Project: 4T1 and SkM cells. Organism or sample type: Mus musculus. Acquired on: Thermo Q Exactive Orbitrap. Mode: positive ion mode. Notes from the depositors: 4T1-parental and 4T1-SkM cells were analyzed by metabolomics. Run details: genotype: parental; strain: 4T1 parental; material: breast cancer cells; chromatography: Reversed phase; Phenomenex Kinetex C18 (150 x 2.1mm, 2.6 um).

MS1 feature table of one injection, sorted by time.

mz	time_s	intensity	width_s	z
217.106	2	1.3e4	2	-
225.185	2	2.1e4	13	-
121.072	2	1.8e4	4	-
124.112	2	1.5e4	2	-
98.961	2	1.5e4	2	-
392.287	3	1.8e4	7	-
159.965	3	2.3e4	8	-
284.266	3	1.6e4	3	-
194.118	4	2.3e4	4	-
123.545	4	1.6e4	3	-
164.994	4	1.5e4	7	-
133.927	4	1.4e4	3	-
112.520	4	2.7e4	7	-
277.965	5	2.1e4	2	-
170.081	5	1.7e4	2	-
140.071	5	1.5e4	14	-
89.035	5	1.5e4	6	-
113.529	6	2.1e4	3	-
125.972	6	2.0e4	8	-
172.097	6	1.8e4	4	-
100.533	6	1.6e4	4	-
128.118	6	1.9e4	6	-
93.057	6	1.8e4	3	-
255.195	6	1.4e4	4	-
186.185	6	1.4e4	3	-
86.026	7	2.3e4	3	-
129.054	7	3.1e4	10	-
109.515	7	2.6e4	14	-
152.017	7	1.7e4	3	-
110.522	8	3.5e5	7	-
165.091	8	2.0e4	15	-
96.526	8	2.3e4	3	-
235.000	8	2.2e4	3	-
67.510	8	1.8e4	4	-
160.973	8	1.7e4	8	-
168.999	8	1.6e4	10	-
209.043	8	1.6e4	3	-
183.985	9	3.3e4	6	-
100.014	9	2.1e4	4	-
125.038	9	1.8e4	3	-
163.075	9	2.0e4	3	-
151.937	9	2.0e4	9	-
254.949	9	1.9e4	6	-
188.978	9	1.7e4	5	-
138.991	9	1.6e4	3	-
269.247	9	2.1e4	4	-
124.112	9	1.9e4	6	-
135.992	9	1.7e4	4	-
178.086	9	1.6e4	11	-
112.519	10	3.3e4	4	-
103.039	10	1.9e4	3	-
98.961	10	1.5e4	4	-
142.991	10	2.0e4	2	-
215.164	10	1.9e4	4	-
237.221	10	1.7e4	4	-
190.988	10	1.6e4	3	-
149.096	10	1.5e4	2	-
135.044	10	1.5e4	2	-
142.961	10	2.6e4	26	-
163.002	10	2.3e4	13	-
115.087	10	2.1e4	2	-
186.118	10	2.0e4	11	-
194.118	10	2.0e4	8	-
284.266	11	1.6e4	4	-
100.030	11	4.1e4	12	-
90.020	11	2.1e4	6	-
303.058	11	1.6e4	6	-
103.532	12	2.0e4	6	-
224.988	12	1.8e4	4	-
297.242	12	2.0e4	21	-
135.003	12	3.0e4	25	-
215.983	12	2.1e4	10	-
140.951	12	2.0e4	4	-
209.946	13	2.4e4	22	-
142.959	13	1.9e4	10	-
152.036	13	1.7e4	3	-
183.945	13	1.7e4	3	-
154.086	13	1.6e4	7	-
109.065	13	1.5e4	13	-
110.522	13	3.2e5	3	-
299.970	13	1.4e4	2	-
112.029	13	1.9e4	3	-
174.112	13	1.9e4	6	-
174.991	13	1.6e4	3	-
70.514	14	2.3e4	2	-
120.102	14	2.1e4	4	-
130.509	14	1.8e4	12	-
141.055	14	1.6e4	4	-
163.075	14	1.4e4	1	-
83.517	15	3.2e4	28	-
96.526	15	2.2e4	14	-
235.000	15	1.8e4	6	-
67.510	15	1.8e4	4	-
129.054	15	2.8e4	4	-
128.118	15	2.2e4	7	-
201.148	15	2.1e4	29	-
100.087	15	1.4e4	4	-
81.045	15	1.4e4	3	-
177.007	16	2.0e4	21	-
331.915	16	1.8e4	5	-
75.100	16	1.5e4	10	-
128.042	16	2.9e4	24	-
159.965	16	2.4e4	5	-
226.012	16	2.2e4	13	-
133.101	16	1.9e4	4	-
199.029	16	1.8e4	13	-
215.979	16	1.7e4	7	-
255.195	16	1.7e4	7	-
89.035	16	1.7e4	7	-
140.951	16	1.6e4	2	-
110.522	16	3.0e5	3	-
140.002	16	2.3e4	31	-
256.235	16	1.8e4	6	-
123.545	16	1.7e4	3	-
127.981	16	1.6e4	10	-
118.967	17	2.1e4	15	-
177.957	17	1.8e4	4	-
101.509	17	1.6e4	8	-
120.102	18	1.6e4	1	-
112.520	18	2.6e4	14	-
164.994	18	1.5e4	7	-
90.008	18	2.1e4	3	-
130.522	18	1.9e4	7	-
111.080	18	1.7e4	4	-
108.958	18	1.7e4	2	-
76.076	18	1.5e4	4	-
269.283	19	1.9e4	10	-
100.024	19	1.8e4	13	-
225.148	19	1.6e4	3	-
117.935	19	1.5e4	7	-
104.107	19	2.3e4	6	-
238.000	19	1.8e4	3	-
188.128	19	1.7e4	7	-
140.991	19	1.6e4	3	-
124.076	19	1.4e4	5	-
110.522	19	2.7e5	2	-
140.082	19	2.2e4	14	-
129.054	19	2.1e4	3	-
115.087	19	1.8e4	6	-
125.038	19	1.7e4	4	-
254.949	19	1.6e4	6	-
183.985	20	2.9e4	3	-
178.086	20	2.3e4	8	-
173.023	20	2.1e4	14	-
235.000	20	2.0e4	6	-
392.287	20	1.8e4	11	-
70.013	21	3.1e5	4	-
177.957	21	1.7e4	13	-
141.978	21	5.5e4	20	-
160.973	21	1.9e4	4	-
118.065	21	1.9e4	10	-
110.522	21	2.7e5	2	-
191.001	22	2.1e4	6	-
255.195	22	1.7e4	3	-
129.054	22	2.8e4	5	-
186.118	22	1.9e4	5	-
197.117	22	1.9e4	23	-
199.029	22	1.8e4	4	-
117.055	22	1.8e4	9	-
85.040	22	1.7e4	8	-
331.915	22	1.6e4	7	-
158.012	22	2.4e4	32	-
173.024	22	2.3e4	2	-
104.008	22	1.9e4	9	-
152.071	22	1.9e4	11	-
214.089	22	1.6e4	5	-
107.031	23	2.7e4	23	-
117.028	23	2.5e4	13	-
116.966	23	2.1e4	10	-
120.102	23	2.0e4	2	-
174.991	23	1.9e4	12	-
176.030	23	1.7e4	4	-
193.989	23	1.6e4	2	-
113.023	23	2.3e4	19	-
113.096	23	2.0e4	13	-
135.970	23	1.8e4	19	-
86.026	23	1.8e4	4	-
166.097	23	1.8e4	7	-
117.934	23	1.7e4	4	-
100.024	23	1.6e4	3	-
159.065	23	1.4e4	2	-
81.014	24	2.5e4	14	-
284.266	24	2.0e4	15	-
175.036	24	1.5e4	2	-
135.945	24	1.4e4	4	-
106.023	24	2.3e4	14	-
115.087	24	2.0e4	4	-
131.997	24	1.8e4	14	-
128.118	24	1.8e4	10	-
140.071	24	1.6e4	4	-
194.117	25	1.9e4	10	-
152.036	25	1.6e4	4	-
110.522	25	2.7e5	4	-
146.039	25	2.6e4	23	-
151.937	25	1.8e4	7	-
142.991	25	1.6e4	6	-
253.179	25	1.3e4	4	-
123.046	25	3.4e4	26	-
129.054	25	2.5e4	2	-
174.976	25	1.7e4	6	-
90.020	26	2.0e4	7	-
130.522	26	1.7e4	3	-
132.976	26	1.6e4	5	-
288.919	27	2.1e4	11	-
163.002	27	1.7e4	3	-
164.994	27	1.7e4	6	-
146.053	27	1.6e4	8	-
152.017	27	1.5e4	3	-
215.983	27	1.8e4	3	-
160.973	27	1.5e4	6	-
126.955	27	2.2e4	6	-
193.989	27	2.1e4	7	-
172.097	27	2.1e4	24	-
159.965	27	1.9e4	10	-
183.985	28	2.7e4	7	-
129.054	28	2.6e4	1	-
174.112	28	2.5e4	12	-
170.958	28	2.4e4	21	-
255.195	28	2.4e4	7	-
181.014	28	2.4e4	2	-
90.008	28	2.4e4	7	-
226.012	28	2.3e4	6	-
256.235	28	1.4e4	9	-
112.520	28	3.1e4	4	-
111.080	28	2.4e4	7	-
195.099	28	1.6e4	7	-
269.283	28	2.3e4	9	-
269.247	28	2.2e4	21	-
191.001	28	1.8e4	4	-
100.024	28	1.6e4	2	-
89.035	28	1.5e4	4	-
129.054	29	2.7e4	3	-
235.169	29	2.3e4	21	-
178.086	29	2.1e4	8	-
205.086	29	2.1e4	4	-
142.967	29	1.6e4	4	-
190.002	29	1.5e4	4	-
165.091	29	2.1e4	14	-
121.072	29	1.8e4	10	-
112.037	29	1.4e4	2	-
159.962	30	2.4e4	27	-
114.026	30	2.2e4	15	-
163.075	30	2.2e4	10	-
96.526	30	2.1e4	5	-
141.055	30	2.0e4	5	-
297.242	30	2.0e4	4	-
155.987	30	1.9e4	3	-
163.002	30	1.8e4	6	-
201.972	30	1.7e4	4	-
253.216	30	1.6e4	2	-
138.055	30	3.4e4	6	-
215.164	30	1.8e4	7	-
225.185	30	1.8e4	7	-
103.532	30	2.0e4	7	-
135.945	30	1.6e4	4	-
100.030	31	2.7e4	7	-
214.089	31	1.7e4	2	-
116.966	31	1.7e4	3	-
281.247	31	1.6e4	3	-
193.122	32	1.5e4	2	-
129.055	32	2.5e4	3	-
187.096	32	1.7e4	3	-
237.221	32	1.7e4	5	-
113.529	32	1.7e4	3	-
117.102	32	1.5e4	2	-
110.522	33	2.6e5	3	-
70.514	33	1.8e4	3	-
224.988	33	1.4e4	3	-
204.226	34	2.4e4	1	-
102.115	34	4.2e5	3	-
93.602	34	2.7e5	3	-
85.089	34	1.5e5	3	-
233.470	34	5.9e4	3	-
251.928	34	5.5e4	3	-
102.617	34	5.2e4	2	-
235.973	34	5.1e4	2	-
137.483	34	4.3e4	1	-
212.957	34	4.2e4	3	-
166.991	34	2.5e5	3	-
235.960	34	1.3e5	3	-
247.467	34	1.3e5	3	-
224.465	34	1.2e5	3	2
181.996	34	9.8e4	3	-
85.586	34	7.2e4	1	-
221.962	34	5.3e4	3	-
94.100	34	4.6e4	2	-
224.452	34	4.3e4	1	-
280.932	34	4.0e4	1	-
65.575	34	4.0e4	1	-
289.936	34	3.7e4	2	-
138.480	35	4.4e5	3	-
115.964	35	3.6e5	1	-
125.964	35	3.1e5	3	-
68.993	35	2.2e5	1	-
191.001	35	1.9e5	3	-
165.983	35	1.1e5	3	-
202.509	35	7.4e4	2	-
207.985	35	5.6e4	2	-
188.512	35	3.7e4	2	-
170.985	35	4.1e5	2	-
112.112	35	3.9e5	4	1
176.013	35	3.6e5	3	-
178.991	35	3.5e5	3	2
116.524	35	2.4e5	3	-
125.530	35	2.3e5	3	-
199.996	35	1.9e5	2	-
215.979	35	1.2e5	2	-
74.088	35	1.1e5	2	-
98.016	35	1.1e5	2	-
107.517	35	8.5e4	3	-
182.033	35	8.5e4	2	-
168.999	35	8.1e4	3	-
193.504	35	6.7e4	2	-
180.062	35	5.2e4	3	-
198.001	35	4.1e4	2	-
292.426	35	3.9e4	2	-
213.983	35	4.3e5	2	-
200.996	35	4.0e5	2	-
185.983	35	3.9e5	2	-
171.034	35	3.4e5	3	-
97.969	35	3.2e5	2	-
201.991	35	2.3e5	2	-
90.008	35	2.2e5	1	-
90.507	35	2.0e5	2	-
96.961	35	2.0e5	2	-
212.012	35	1.9e5	2	-
111.522	35	1.9e5	3	-
118.942	35	1.5e5	2	-
130.533	35	1.5e5	3	-
132.975	35	1.5e5	2	-
239.966	35	1.2e5	2	-
132.531	35	1.1e5	2	-
331.914	35	1.1e5	2	-
326.920	35	1.0e5	1	-
173.985	35	9.7e4	2	-
177.980	35	9.1e4	1	-
275.938	35	9.0e4	1	-
187.964	35	9.0e4	2	-
143.975	35	8.6e4	3	-
135.970	35	8.2e4	2	-
130.977	35	6.6e4	2	-
162.968	35	6.4e4	2	-
169.006	35	6.0e4	2	-
224.996	35	4.8e4	1	-
186.981	36	4.5e5	2	-
129.979	36	4.4e5	2	-
100.510	36	4.4e5	2	-
68.993	36	4.3e5	2	-
114.964	36	4.2e5	2	-
100.011	36	3.8e5	2	-
110.519	36	3.8e5	2	-
197.001	36	3.6e5	2	-
157.974	36	3.5e5	2	-
102.022	36	3.5e5	2	-
247.943	36	3.4e5	2	-
112.967	36	3.2e5	2	-
105.520	36	3.1e5	2	-
72.937	36	3.0e5	2	-
190.979	36	2.8e5	2	-
87.004	36	2.8e5	2	-
88.509	36	2.8e5	3	-
155.974	36	2.7e5	3	-
99.010	36	2.7e5	2	-
157.989	36	2.5e5	2	-
158.986	36	2.5e5	2	-
140.962	36	2.4e5	2	-
101.025	36	2.4e5	2	-
90.948	36	2.3e5	2	-
71.029	36	2.3e5	2	-
199.029	36	2.3e5	3	-
176.030	36	1.9e5	2	-
117.959	36	1.8e5	2	-
117.028	36	1.8e5	2	-
109.524	36	1.8e5	2	-
318.886	36	1.7e5	2	-
114.971	36	1.7e5	2	-
100.932	36	1.4e5	2	-
84.011	36	1.3e5	2	-
84.038	36	1.3e5	1	-
116.962	36	1.3e5	2	-
116.972	36	1.1e5	2	-
184.485	36	1.1e5	2	-
285.893	36	1.0e5	2	-
114.961	36	8.7e4	2	-
187.046	36	8.5e4	2	-
170.488	36	8.5e4	3	-
172.018	36	8.4e4	3	-
161.030	36	8.0e4	2	-
87.092	36	8.0e4	12	-
118.967	36	8.0e4	2	-
101.053	36	7.6e4	2	-
276.896	36	7.6e4	2	-
163.046	36	7.6e4	2	-
159.017	36	7.2e4	2	-
124.956	36	6.3e4	3	-
196.993	36	6.2e4	2	-
125.972	36	6.1e4	2	-
217.989	36	4.4e5	2	-
169.046	36	4.4e5	2	-
91.542	36	4.4e5	2	-
